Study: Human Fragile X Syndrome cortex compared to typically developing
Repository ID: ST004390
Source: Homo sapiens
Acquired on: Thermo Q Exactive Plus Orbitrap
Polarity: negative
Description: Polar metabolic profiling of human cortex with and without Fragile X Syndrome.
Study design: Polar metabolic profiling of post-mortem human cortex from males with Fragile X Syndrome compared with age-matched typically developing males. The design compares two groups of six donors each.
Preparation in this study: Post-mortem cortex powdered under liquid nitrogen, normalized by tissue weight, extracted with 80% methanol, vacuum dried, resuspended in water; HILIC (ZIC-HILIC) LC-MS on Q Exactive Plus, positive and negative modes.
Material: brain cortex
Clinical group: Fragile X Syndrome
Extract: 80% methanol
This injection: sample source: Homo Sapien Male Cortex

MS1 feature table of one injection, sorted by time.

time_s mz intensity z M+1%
2 225.089 5.3e4 - -
4 134.071 9.9e4 - -
8 88.039 2.9e5 - -
9 131.035 1.0e5 - -
11 121.028 2.3e5 - -
12 133.051 1.4e5 - -
12 146.035 6.7e4 - -
12 125.035 6.3e4 - -
12 134.071 5.3e4 - -
12 133.059 4.7e4 - -
12 152.046 4.4e4 - -
12 139.050 3.3e4 - -
14 148.051 1.7e5 - -
14 131.035 1.7e5 - -
14 136.051 1.6e5 - -
14 135.030 3.6e4 - -
18 164.082 4.2e4 - -
20 121.028 2.3e5 - -
20 216.853 6.0e4 - -
24 114.055 1.8e5 - -
25 121.051 1.2e5 - -
27 128.034 3.5e5 - -
27 121.028 2.4e5 - -
27 89.013 3.4e4 - -
28 91.029 3.1e5 - -
28 131.035 2.9e5 - -
28 130.040 2.6e5 - -
28 148.051 2.5e5 - -
28 134.035 2.3e5 - -
28 118.040 2.2e5 - -
28 92.024 2.1e5 - -
28 157.051 2.1e5 - -
28 150.066 1.9e5 - -
28 163.062 1.7e5 - -
28 136.051 1.7e5 - -
28 159.067 1.6e5 - -
28 147.067 1.6e5 - -
28 186.078 1.5e5 - -
28 82.040 1.5e5 - -
28 107.024 1.4e5 - -
28 124.051 1.3e5 - -
28 93.008 1.2e5 - -
28 162.066 1.1e5 - -
28 138.066 9.9e4 - -
28 95.024 9.7e4 - -
28 149.046 9.7e4 - -
28 177.077 9.2e4 - -
28 172.062 8.9e4 - -
28 99.019 8.3e4 - -
28 114.018 7.9e4 - -
28 108.055 7.8e4 - -
28 213.089 7.7e4 - -
28 160.051 7.4e4 - -
28 96.055 7.3e4 - -
28 173.046 6.9e4 - -
28 100.039 5.7e4 - -
28 123.019 5.7e4 - -
28 164.082 5.7e4 - -
28 184.062 5.6e4 - -
28 116.024 5.5e4 - -
28 190.073 5.5e4 - -
28 162.078 5.4e4 - -
28 119.024 5.2e4 - -
28 156.056 5.1e4 - -
28 216.089 5.1e4 - -
28 134.071 5.0e4 - -
28 135.030 5.0e4 - -
28 164.046 4.8e4 - -
28 191.093 4.7e4 - -
28 158.046 4.7e4 - -
28 166.061 4.4e4 - -
28 119.060 4.3e4 - -
28 135.055 4.2e4 - -
28 160.062 4.2e4 - -
28 135.067 4.0e4 - -
28 158.071 3.8e4 - -
28 228.089 3.4e4 - -
28 255.100 3.2e4 - -
37 128.034 3.3e5 - -
37 143.107 2.6e5 - -
37 116.071 2.2e5 - -
37 129.091 1.7e5 - -
37 131.035 1.6e5 - -
37 225.089 5.2e4 - -
37 216.089 4.2e4 - -
37 174.078 3.1e4 - -
43 220.178 3.3e4 - -
46 100.984 3.2e4 - -
50 131.035 1.9e5 - -
50 124.051 9.8e4 - -
50 110.035 7.4e4 - -
50 93.008 6.2e4 - -
50 133.040 6.2e4 - -
50 202.073 6.0e4 - -
50 146.035 5.8e4 - -
50 161.046 5.2e4 - -
50 133.059 4.3e4 - -
50 135.030 3.3e4 - -
52 88.039 3.2e5 - -
52 120.056 2.5e5 - -
52 91.029 2.4e5 - -
52 143.107 2.3e5 - -
52 121.028 2.2e5 - -
52 130.040 2.2e5 1 9
52 171.067 2.2e5 - -
52 105.045 2.0e5 - -
52 157.051 2.0e5 - -
52 148.051 2.0e5 - -
52 134.035 1.9e5 - -
52 121.051 1.9e5 - -
52 186.078 1.3e5 - -
52 133.051 1.3e5 - -
52 144.056 1.2e5 - -
52 147.067 1.1e5 - -
52 92.024 1.1e5 - -
52 122.035 1.1e5 - -
52 82.040 1.0e5 - -
52 198.078 8.9e4 - -
52 175.062 8.8e4 - -
52 162.066 8.7e4 - -
52 189.078 8.2e4 - -
52 172.062 7.7e4 - -
52 149.046 7.4e4 - -
52 138.066 7.0e4 - -
52 177.077 6.8e4 - -
52 173.046 6.4e4 - -
52 213.089 6.4e4 - -
52 187.062 6.1e4 - -
52 210.078 5.9e4 - -
52 134.071 5.9e4 - -
52 108.055 5.5e4 - -
52 160.051 5.4e4 - -
52 156.056 5.3e4 - -
52 96.055 5.3e4 - -
52 116.024 5.0e4 - -
52 190.073 4.9e4 - -
52 183.067 4.8e4 - -
52 119.060 4.7e4 - -
52 161.082 4.6e4 - -
52 200.094 4.5e4 - -
52 99.019 4.4e4 - -
52 158.071 4.2e4 - -
52 216.089 4.2e4 - -
52 212.094 4.2e4 - -
52 201.077 4.2e4 - -
52 203.093 4.0e4 - -
52 214.073 4.0e4 - -
52 165.077 4.0e4 - -
52 174.066 3.9e4 - -
52 135.055 3.8e4 - -
52 158.035 3.6e4 - -
52 142.040 3.4e4 - -
52 94.029 3.3e4 - -
52 174.078 3.2e4 - -
52 188.093 3.1e4 - -
59 166.065 3.3e4 - -
59 110.975 3.2e4 - -
62 121.028 2.4e5 - -
62 150.066 1.6e5 - -
62 121.051 1.6e5 - -
62 164.046 5.6e4 - -
62 196.062 4.9e4 - -
62 135.030 3.4e4 - -
62 142.040 3.2e4 - -
62 230.105 3.2e4 - -
68 206.046 3.7e4 - -
69 116.070 1.8e5 - -
69 125.035 6.8e4 - -
71 85.028 5.3e4 - -
71 135.044 3.3e4 - -
74 132.056 3.4e5 - -
74 91.029 2.5e5 - -
74 131.035 1.4e5 - -
74 150.066 1.4e5 - -
74 147.067 1.1e5 - -
74 110.035 7.4e4 - -
74 149.046 5.7e4 - -
74 138.066 5.4e4 - -
74 95.024 3.8e4 - -
74 139.006 3.1e4 - -
75 123.901 3.1e4 - -
81 145.051 3.1e5 - -
81 121.028 2.6e5 - -
81 130.040 2.3e5 - -
81 90.008 2.3e5 - -
81 121.051 1.9e5 - -
81 105.045 1.9e5 - -
81 133.051 1.6e5 - -
81 136.051 1.3e5 - -
81 146.071 1.0e5 - -
81 172.062 7.2e4 - -
81 225.089 5.8e4 - -
81 134.046 5.4e4 - -
82 87.728 4.2e4 - -
84 474.258 7.3e4 2 73
84 778.516 6.2e4 - -
84 450.257 5.5e4 2 41
84 747.519 5.4e4 - -
84 773.535 3.9e4 - -
84 462.759 3.8e4 - -
